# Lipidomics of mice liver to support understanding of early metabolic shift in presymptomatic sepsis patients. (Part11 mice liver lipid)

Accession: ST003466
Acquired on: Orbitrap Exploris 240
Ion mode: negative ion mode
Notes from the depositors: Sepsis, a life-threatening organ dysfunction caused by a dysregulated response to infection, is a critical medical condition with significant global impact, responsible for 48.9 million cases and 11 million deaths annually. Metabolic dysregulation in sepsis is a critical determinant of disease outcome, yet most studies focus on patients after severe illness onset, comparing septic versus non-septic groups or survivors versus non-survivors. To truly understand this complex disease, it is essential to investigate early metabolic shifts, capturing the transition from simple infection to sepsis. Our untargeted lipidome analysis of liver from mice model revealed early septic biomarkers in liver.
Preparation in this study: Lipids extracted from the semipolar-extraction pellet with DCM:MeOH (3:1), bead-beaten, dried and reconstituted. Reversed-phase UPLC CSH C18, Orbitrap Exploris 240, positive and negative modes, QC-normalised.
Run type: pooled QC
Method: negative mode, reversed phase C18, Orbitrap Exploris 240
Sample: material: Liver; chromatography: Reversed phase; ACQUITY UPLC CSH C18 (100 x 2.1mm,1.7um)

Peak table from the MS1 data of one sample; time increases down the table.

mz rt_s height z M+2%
1183.201 809 2.5e5 1 -
1055.162 809 2.4e5 1 -
1114.129 809 2.4e5 1 -
202.073 809 2.3e5 - -
1091.127 809 2.2e5 - -
1096.218 809 2.1e5 - -
1312.071 809 1.8e5 - -
936.202 809 1.7e5 - -
232.915 809 1.6e5 - -
1049.118 809 1.5e5 - -
310.931 810 4.4e5 - -
576.863 810 3.4e5 - -
316.948 810 2.8e5 - -
1066.122 810 2.2e5 1 -
1305.204 810 1.8e5 - -
1269.225 811 4.2e5 - -
1265.075 811 1.8e5 - -
1042.121 811 7.2e5 - -
1040.122 811 5.1e5 - -
1265.229 811 4.9e5 1 -
1033.094 811 4.8e5 - -
461.116 811 3.4e5 - -
1303.207 811 2.2e5 - -
343.995 811 1.9e5 - -
964.212 812 8.5e5 - -
833.189 812 8.3e5 1 52
819.176 812 7.8e5 - -
1278.101 812 5.1e5 1 92
378.918 812 5.0e5 - -
248.960 812 3.1e5 - -
747.136 813 3.0e5 - -
949.163 813 9.8e5 1 -
1041.203 813 4.5e5 - -
1128.175 813 4.3e5 - -
1250.198 813 2.5e5 - -
922.152 815 9.9e5 1 -
1223.180 815 8.4e5 1 -
847.645 815 8.2e5 1 -
993.649 815 8.1e5 1 -
987.633 815 6.7e5 - -
1217.178 816 1.1e6 - -
1131.133 816 7.0e5 1 77
1123.207 816 6.4e5 - -
203.074 817 1.4e6 - -
879.212 817 1.2e6 - -
878.214 817 1.1e6 - -
1071.167 817 1.1e6 1 93
201.071 817 9.9e5 - -
935.111 817 6.9e5 1 72
227.493 817 6.9e5 - -
1218.180 817 1.4e6 1 95
877.214 817 1.1e6 - -
1158.172 817 9.2e5 - -
1273.206 817 8.1e5 - -
1186.270 817 6.6e5 1 -
1160.162 817 6.5e5 - -
1009.131 817 6.2e5 - -
567.088 817 6.1e5 - -
861.183 818 1.4e6 - -
899.646 818 1.4e6 1 -
594.123 818 1.2e6 - -
1010.131 818 6.7e5 - -
1272.206 818 6.0e5 - -
639.127 818 5.2e5 - -
967.634 818 6.2e5 - -
1012.133 818 4.2e5 - -
1185.189 818 4.2e5 1 -
865.180 818 3.3e5 - -
1264.177 819 1.1e6 1 -
1262.180 819 7.6e5 1 -
1215.151 819 3.4e5 1 -
1184.200 819 3.1e5 - -
1151.188 820 1.3e6 1 -
1254.146 820 7.0e5 1 85
1253.150 820 5.1e5 - -
1213.155 820 3.7e5 - -
1275.206 820 3.4e5 1 40
1207.106 820 3.3e5 - -
1159.238 820 1.0e6 1 -
1182.203 820 3.0e5 - -
1289.173 821 5.1e5 - -
1292.171 821 4.7e5 - -
1131.260 821 1.9e5 - -
1306.209 821 1.6e5 - -
780.590 821 1.5e5 1 -
221.025 822 3.8e5 - -
491.359 822 2.3e5 - -
1323.105 822 2.1e5 - -
206.973 822 1.3e6 1 -
1370.150 822 4.1e5 - -
683.528 822 2.6e5 1 -
210.950 822 2.5e5 - -
1372.148 822 1.8e5 - -
1214.153 823 2.8e5 - -
1380.221 823 2.4e5 - -
1065.223 824 9.9e5 1 82
1205.055 824 5.3e5 1 -
1253.066 824 3.6e5 1 -
1441.075 824 3.2e5 1 -
1295.109 824 3.1e5 1 -
1084.149 824 2.8e5 - -
1251.065 824 2.2e5 1 -
299.002 824 2.2e5 - -
1440.075 824 1.9e5 - -
1074.111 824 1.8e5 - -
377.273 824 1.7e5 - -
1330.204 824 1.6e5 - -
1076.116 824 3.4e5 1 60
1189.231 824 3.3e5 - -
964.211 825 7.0e5 - -
1085.217 825 2.1e5 1 88
861.184 826 7.3e5 - -
995.125 826 6.5e5 1 -
862.184 826 6.4e5 1 46
978.231 826 6.3e5 1 47
977.231 826 6.0e5 - -
521.083 826 5.7e5 1 -
661.110 826 4.5e5 1 -
1192.098 826 4.1e5 1 68
1174.199 826 3.7e5 - -
249.978 826 3.5e5 - -
201.071 826 3.1e5 - -
1191.097 826 2.9e5 - -
1006.155 826 2.3e5 1 84
1005.154 826 2.2e5 - -
709.543 826 1.6e5 - -
1027.242 826 1.5e5 - -
997.124 826 7.8e5 1 46
1041.125 826 6.1e5 1 67
1040.123 826 5.5e5 - -
878.125 826 4.5e5 1 54
1207.110 826 4.0e5 1 49
1051.151 826 3.9e5 1 49
1050.151 826 3.6e5 - -
1338.069 826 3.5e5 1 69
1337.067 826 2.5e5 - -
1031.094 826 2.0e5 1 78
1256.136 826 2.0e5 - -
1432.118 826 1.9e5 - -
1034.090 826 1.7e5 - -
343.994 826 1.6e5 - -
1026.253 826 1.6e5 - -
1030.092 826 1.6e5 - -
1385.072 826 1.5e5 - -
1193.224 826 1.4e5 - -
949.163 827 1.2e6 1 80
1430.118 827 4.6e5 - -
235.926 827 2.8e5 - -
1215.136 827 2.0e5 - -
1257.114 827 1.9e5 - -
1214.141 827 1.6e5 - -
1075.188 828 2.3e5 1 106
654.560 828 9.0e5 - -
1040.215 828 8.9e5 1 56
1039.215 828 7.7e5 - -
655.563 828 6.7e5 1 -
628.544 828 4.9e5 1 -
1323.104 828 3.5e5 1 -
772.586 828 3.1e5 - -
1174.107 828 2.2e5 1 80
732.576 828 2.2e5 - -
256.955 829 2.5e5 - -
1365.168 829 1.5e5 - -
567.088 830 7.7e5 - -
1010.131 830 3.9e5 1 -
844.643 830 3.2e5 - -
1144.132 830 2.8e5 - -
1352.119 830 1.9e5 1 -
1319.144 830 1.7e5 1 108
790.144 830 1.6e5 - -
1398.033 830 1.5e5 1 -
1059.243 830 1.5e6 - -
854.672 830 1.3e6 1 22
1146.089 830 1.0e6 1 59
1145.086 830 7.9e5 - -
803.105 830 7.9e5 1 54
1101.254 830 7.4e5 - -
1103.253 830 7.4e5 1 28
1379.107 830 6.4e5 1 -
1173.227 830 6.3e5 1 -
859.690 830 4.5e5 1 -
1114.228 830 4.5e5 - -
895.154 830 3.9e5 1 -
1125.208 830 3.7e5 1 90
507.122 830 3.7e5 1 -
893.156 830 3.3e5 - -
1122.234 830 2.9e5 1 -
922.660 830 2.8e5 1 -
1056.047 830 2.8e5 1 69
1390.002 830 2.8e5 1 104
880.141 830 2.7e5 - -
1400.031 830 2.4e5 1 -
463.113 830 2.3e5 - -
1013.129 830 1.7e5 - -
1245.145 830 1.7e5 1 98
995.077 830 1.5e5 1 88
1247.220 831 6.8e5 1 -
1428.120 831 4.1e5 - -
1162.224 831 3.5e5 - -
894.156 831 3.4e5 - -
